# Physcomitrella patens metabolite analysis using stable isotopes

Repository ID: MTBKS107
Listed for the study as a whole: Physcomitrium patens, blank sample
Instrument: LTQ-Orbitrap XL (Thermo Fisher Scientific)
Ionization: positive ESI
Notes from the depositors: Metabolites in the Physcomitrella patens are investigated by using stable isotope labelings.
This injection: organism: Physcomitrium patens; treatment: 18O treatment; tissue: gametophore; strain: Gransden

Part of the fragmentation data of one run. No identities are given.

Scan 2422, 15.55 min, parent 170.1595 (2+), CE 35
58.1872 216
59.1595 268
60.1381 55
140.6888 37
238.2014 999
239.2374 166
252.2246 242
253.2908 42
280.2150 109
281.1836 33

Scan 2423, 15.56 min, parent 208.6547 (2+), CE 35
127.1638 109
130.0668 999
131.0997 43
167.0031 70
179.1621 49
185.1187 68
191.0887 81
193.0904 119
200.1891 348
270.1694 599
271.2857 47
345.2717 72

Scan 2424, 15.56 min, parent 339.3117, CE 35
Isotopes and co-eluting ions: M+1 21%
210.2061 167
211.2013 120
280.2502 681
281.2202 999

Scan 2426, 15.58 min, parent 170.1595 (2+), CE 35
58.1841 240
59.1984 288
60.2490 73
72.1241 47
89.1729 232
140.7632 47
238.1551 999
239.2952 135
252.1842 369
253.1584 64
280.2095 109
281.2657 37

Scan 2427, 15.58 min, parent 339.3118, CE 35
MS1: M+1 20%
210.1962 192
252.3189 41
280.2436 999

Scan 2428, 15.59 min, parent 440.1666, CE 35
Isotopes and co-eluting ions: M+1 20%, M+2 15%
165.0484 42
182.0431 226
311.0944 999

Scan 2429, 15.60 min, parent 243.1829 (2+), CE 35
102.1181 338
123.2143 195
225.1689 30
302.1600 999
303.1847 42
424.3031 116

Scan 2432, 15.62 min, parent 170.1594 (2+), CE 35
58.1313 340
59.1631 442
60.1715 110
72.1461 100
89.1836 513
129.0461 47
130.1383 49
140.7045 82
141.3997 35
151.0719 85
153.2569 35
210.2352 45
238.2171 999
239.1954 138
252.1796 635
253.2793 103
266.3293 55
280.2037 192
281.2089 75
282.2183 31

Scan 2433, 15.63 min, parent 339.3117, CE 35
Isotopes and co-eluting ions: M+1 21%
210.1967 273
252.2473 48
280.2109 999

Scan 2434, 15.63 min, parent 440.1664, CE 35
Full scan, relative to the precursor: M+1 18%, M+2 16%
165.1527 36
182.1287 197
311.0875 999

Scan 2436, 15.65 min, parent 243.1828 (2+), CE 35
102.1345 352
123.2386 192
225.1845 48
302.1866 999
303.2678 74
424.3244 107

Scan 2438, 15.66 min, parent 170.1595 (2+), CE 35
58.1232 347
59.1997 483
60.2102 185
72.1300 176
89.1213 849
109.1497 48
112.9118 30
123.1569 40
128.0753 31
129.1340 88
130.2060 66
140.6463 140
141.2881 52
150.0807 39
151.1063 103
152.1977 48
153.1885 70
210.3591 35
238.2063 999
239.2755 169
252.2173 889
253.1983 145
266.2900 63
268.3127 32
280.2360 297
281.2900 70
282.2774 49

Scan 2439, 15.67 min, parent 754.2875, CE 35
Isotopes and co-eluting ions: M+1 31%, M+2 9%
276.1694 260
293.9628 55
479.0378 999

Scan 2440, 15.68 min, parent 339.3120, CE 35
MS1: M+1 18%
210.1162 312
252.2402 55
280.2154 999

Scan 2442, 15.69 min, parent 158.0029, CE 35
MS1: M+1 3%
107.0438 298
117.0288 999

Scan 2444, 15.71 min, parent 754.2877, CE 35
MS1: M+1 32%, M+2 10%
276.0566 242
294.0293 43
479.0255 999

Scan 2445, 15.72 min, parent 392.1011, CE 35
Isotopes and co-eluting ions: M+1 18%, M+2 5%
126.0847 40
144.0899 999
149.0487 56
306.1479 513
348.1448 173
374.0386 97

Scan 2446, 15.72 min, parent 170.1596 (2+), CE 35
58.2077 301
59.1545 347
60.1630 159
129.1099 40
140.6497 90
182.1664 38
210.2544 44
238.2062 685
239.1774 57
252.2221 999
253.2468 89
266.3104 46
280.2428 383
281.2948 35
282.3117 32

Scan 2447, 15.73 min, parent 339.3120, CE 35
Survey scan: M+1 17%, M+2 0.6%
210.1988 376
252.2452 72
280.2163 999

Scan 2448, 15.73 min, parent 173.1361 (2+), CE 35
72.1303 54
100.1232 999
120.0651 85
131.0045 35
132.0728 122
218.1663 363
246.1632 547

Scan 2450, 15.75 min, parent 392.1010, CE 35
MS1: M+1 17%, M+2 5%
144.0679 999
145.0860 87
149.0433 44
306.0960 500
307.1374 54
348.0955 151
374.0750 89

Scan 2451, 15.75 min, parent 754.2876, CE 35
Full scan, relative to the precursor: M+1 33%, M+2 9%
276.1904 312
294.0033 72
479.1296 999

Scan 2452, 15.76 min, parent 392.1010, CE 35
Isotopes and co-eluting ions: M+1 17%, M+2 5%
126.1090 45
144.1003 999
145.0991 88
306.1507 482
307.1236 76
348.1301 155
349.1367 31
374.0852 86

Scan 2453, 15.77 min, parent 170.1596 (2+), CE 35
58.1838 329
59.1747 417
60.1481 192
129.1182 43
140.6252 149
142.0555 37
182.1961 33
210.2157 44
238.1541 638
239.2473 74
252.1723 999
253.2665 87
266.3046 108
280.2847 416
281.1268 60
282.2573 47

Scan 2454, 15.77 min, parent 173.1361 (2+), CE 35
72.2036 53
100.1647 999
120.0958 86
131.0773 56
132.0378 265
155.1054 32
218.1973 365
246.1169 541

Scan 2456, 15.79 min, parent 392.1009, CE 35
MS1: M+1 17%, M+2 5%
126.1038 44
144.1320 999
145.1017 57
149.0853 31
306.1393 502
307.1949 59
348.1159 147
374.0438 95

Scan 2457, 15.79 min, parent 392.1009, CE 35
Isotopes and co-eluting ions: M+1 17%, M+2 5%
144.1069 999
145.0996 52
306.1134 380
307.1729 43
348.1383 123
374.0933 66

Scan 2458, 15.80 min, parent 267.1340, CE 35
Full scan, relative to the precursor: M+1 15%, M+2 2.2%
121.0737 999
138.0468 772
221.1796 117
250.1038 999

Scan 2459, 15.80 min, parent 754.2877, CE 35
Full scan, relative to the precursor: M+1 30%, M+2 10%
276.1340 396
293.9771 90
478.3894 105
479.1439 999

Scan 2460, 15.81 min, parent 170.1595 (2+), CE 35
58.1527 298
59.1430 360
60.1826 162
112.3786 37
129.1372 49
140.6598 122
238.1395 546
239.2461 54
252.1741 999
253.2521 100
266.2657 80
280.2990 323
281.3062 63
282.3357 36

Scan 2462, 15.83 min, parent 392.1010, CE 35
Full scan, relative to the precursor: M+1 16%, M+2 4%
126.1100 50
144.0918 999
145.0812 70
149.0894 68
306.1448 507
307.2252 60
348.0966 159
374.0993 103

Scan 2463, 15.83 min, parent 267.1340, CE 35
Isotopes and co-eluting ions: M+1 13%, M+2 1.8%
121.1247 999
138.1076 784
221.2155 128
250.0483 962

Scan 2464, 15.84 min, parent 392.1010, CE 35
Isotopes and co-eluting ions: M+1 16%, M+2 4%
126.0965 36
144.1098 999
145.1322 47
306.1228 393
307.1786 43
348.1449 128
374.1306 70

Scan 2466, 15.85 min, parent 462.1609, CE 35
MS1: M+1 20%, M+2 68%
147.0715 999
265.0984 74
281.8111 65

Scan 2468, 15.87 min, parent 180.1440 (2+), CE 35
58.1721 406
59.1753 417
60.1647 203
150.9153 42
163.0905 92
201.1843 130
202.2249 71
210.2881 57
216.1311 681
217.1668 127
244.1951 46
286.1585 999
287.2032 240
288.2339 37
300.2053 446
301.2300 293
302.2741 97

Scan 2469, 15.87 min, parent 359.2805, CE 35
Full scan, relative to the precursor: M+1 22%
244.1677 380
272.2479 117
300.2094 999

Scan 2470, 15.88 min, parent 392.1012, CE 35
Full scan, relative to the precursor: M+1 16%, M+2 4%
126.0605 37
144.1016 999
148.9894 76
278.8483 33
306.1875 500
348.1196 167
374.1330 95

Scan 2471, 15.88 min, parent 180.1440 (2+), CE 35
58.1453 355
59.1566 424
60.1823 205
201.1830 136
202.2102 55
210.2290 36
216.2147 659
217.2290 120
244.1477 40
286.2091 999
287.2477 178
288.3695 42
300.2547 462
301.1861 362
302.2333 94

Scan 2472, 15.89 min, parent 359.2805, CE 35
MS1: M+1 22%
244.2055 413
245.1738 100
272.2327 123
273.2329 46
300.1974 999
301.2371 309

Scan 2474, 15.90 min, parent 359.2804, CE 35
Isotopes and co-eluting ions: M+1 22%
244.1895 409
245.2354 55
272.2380 117
300.2029 999
301.2419 152
